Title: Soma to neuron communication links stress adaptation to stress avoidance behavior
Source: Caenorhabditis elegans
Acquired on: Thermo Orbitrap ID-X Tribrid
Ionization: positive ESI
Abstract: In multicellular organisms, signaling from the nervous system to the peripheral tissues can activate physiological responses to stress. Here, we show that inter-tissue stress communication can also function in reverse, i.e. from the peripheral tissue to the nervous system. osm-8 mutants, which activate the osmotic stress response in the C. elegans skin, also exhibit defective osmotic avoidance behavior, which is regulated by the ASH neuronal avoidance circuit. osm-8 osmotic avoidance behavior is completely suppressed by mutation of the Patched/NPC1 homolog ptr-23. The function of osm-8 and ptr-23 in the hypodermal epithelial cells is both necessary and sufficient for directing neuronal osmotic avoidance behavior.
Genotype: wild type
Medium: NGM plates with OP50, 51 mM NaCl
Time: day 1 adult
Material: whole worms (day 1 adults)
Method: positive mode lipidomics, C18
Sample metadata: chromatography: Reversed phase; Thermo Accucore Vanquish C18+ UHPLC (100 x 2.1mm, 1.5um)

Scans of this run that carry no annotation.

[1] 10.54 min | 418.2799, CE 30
107.155|9999;
99.990|9247;
59.555|8720;
86.503|8158

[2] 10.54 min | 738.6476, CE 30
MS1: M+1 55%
184.073|9999;
86.096|229;
125.000|154;
185.077|117

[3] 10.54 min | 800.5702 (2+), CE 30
184.073|9999;
185.077|1041;
1465.624|818;
203.923|703

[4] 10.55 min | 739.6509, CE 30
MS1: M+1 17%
184.073|9999;
185.077|1269;
599.501|734;
86.096|335;
125.000|162

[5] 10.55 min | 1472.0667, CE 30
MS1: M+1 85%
184.073|9999;
185.076|484;
770.578|452;
825.394|295;
599.506|282;
218.886|272;
858.019|269;
399.422|242

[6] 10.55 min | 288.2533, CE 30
106.086|9999;
88.075|5053;
130.023|3554;
138.848|3110;
108.132|2510

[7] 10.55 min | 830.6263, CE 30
647.501|9999;
146.982|8407;
184.073|5717;
771.492|3466;
625.522|2396;
185.077|1057;
648.506|970;
439.398|412;
508.313|334;
772.524|333

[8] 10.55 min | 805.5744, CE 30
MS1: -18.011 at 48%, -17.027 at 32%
184.073|9999;
589.522|2580;
146.982|1352;
622.497|1199;
86.096|824;
291.747|652;
379.724|594;
98.958|579;
486.035|551

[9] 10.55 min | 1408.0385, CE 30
184.073|9999;
393.162|1294;
220.003|1163;
224.247|1130;
362.909|1100;
304.767|1072;
222.768|1027

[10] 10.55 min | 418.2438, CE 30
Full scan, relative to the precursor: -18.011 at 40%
85.926|9999;
299.286|9608;
164.594|8691;
111.861|8598

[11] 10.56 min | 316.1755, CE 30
102.091|9999;
61.339|9125;
67.453|8852;
284.105|8437;
61.372|8359;
86.908|8324

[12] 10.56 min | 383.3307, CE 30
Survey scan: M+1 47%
383.330|9999;
166.752|4038;
117.075|3718;
59.126|3491

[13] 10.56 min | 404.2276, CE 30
96.582|9999;
64.969|7963;
117.987|7797;
157.723|7621;
136.360|7519

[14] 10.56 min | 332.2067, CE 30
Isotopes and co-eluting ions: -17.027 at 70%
147.220|9999;
116.032|8490;
161.083|7944;
109.421|7709;
50.088|7636

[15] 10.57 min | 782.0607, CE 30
184.073|9999;
86.096|304;
212.104|148;
125.000|134;
612.509|111

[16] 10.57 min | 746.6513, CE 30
184.073|9999;
185.077|2290;
133.086|1100;
454.988|774;
211.793|762;
421.682|695

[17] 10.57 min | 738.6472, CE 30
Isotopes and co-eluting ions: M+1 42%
184.073|9999;
185.077|2636;
599.502|1798;
186.078|875;
600.511|421;
86.096|345;
135.117|228;
125.000|227;
81.070|198;
109.101|180

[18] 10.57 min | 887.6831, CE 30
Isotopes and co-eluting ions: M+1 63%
184.073|9999;
770.567|1016;
300.012|735;
502.330|722;
490.331|685;
301.011|684

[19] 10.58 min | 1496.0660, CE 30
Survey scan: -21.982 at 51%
184.073|9999;
368.211|679;
337.016|668;
189.186|662;
732.556|607

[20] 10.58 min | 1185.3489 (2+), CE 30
184.074|9999;
502.335|4177;
1827.009|2788;
573.729|2536;
265.776|2265;
180.443|2154

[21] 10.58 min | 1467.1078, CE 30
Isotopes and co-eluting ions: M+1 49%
184.073|9999;
185.076|2023;
733.562|674;
732.554|544;
734.557|529;
186.079|430;
286.805|360;
401.277|322

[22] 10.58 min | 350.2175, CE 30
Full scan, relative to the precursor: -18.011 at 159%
149.180|9999;
71.571|9774

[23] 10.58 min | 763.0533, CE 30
184.073|9999;
146.982|1774;
86.096|1238;
223.799|807;
146.936|671;
591.327|648;
265.832|644

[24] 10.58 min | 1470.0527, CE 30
184.073|9999;
732.560|591;
1057.626|297;
648.300|282;
645.523|265;
507.220|262;
545.912|224

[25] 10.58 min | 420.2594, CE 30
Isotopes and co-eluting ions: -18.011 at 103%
195.039|9999;
416.571|9682;
281.111|9545

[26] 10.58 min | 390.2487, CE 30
149.023|9999;
104.001|1744;
63.927|1626;
109.111|1440;
181.841|1415

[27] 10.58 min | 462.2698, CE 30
161.302|9999;
272.602|9135;
85.243|8910;
401.383|8852;
137.551|7734

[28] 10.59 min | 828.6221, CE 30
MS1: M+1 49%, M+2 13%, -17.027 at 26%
184.073|9999;
770.570|734;
185.076|120

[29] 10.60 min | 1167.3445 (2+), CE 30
184.073|9999;
792.555|1915;
502.332|1512;
609.489|1234;
770.573|1096;
734.485|947;
793.553|940;
702.123|775

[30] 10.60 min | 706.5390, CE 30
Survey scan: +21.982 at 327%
184.073|9999;
457.610|662;
304.835|657;
230.622|553;
436.236|550;
285.619|514
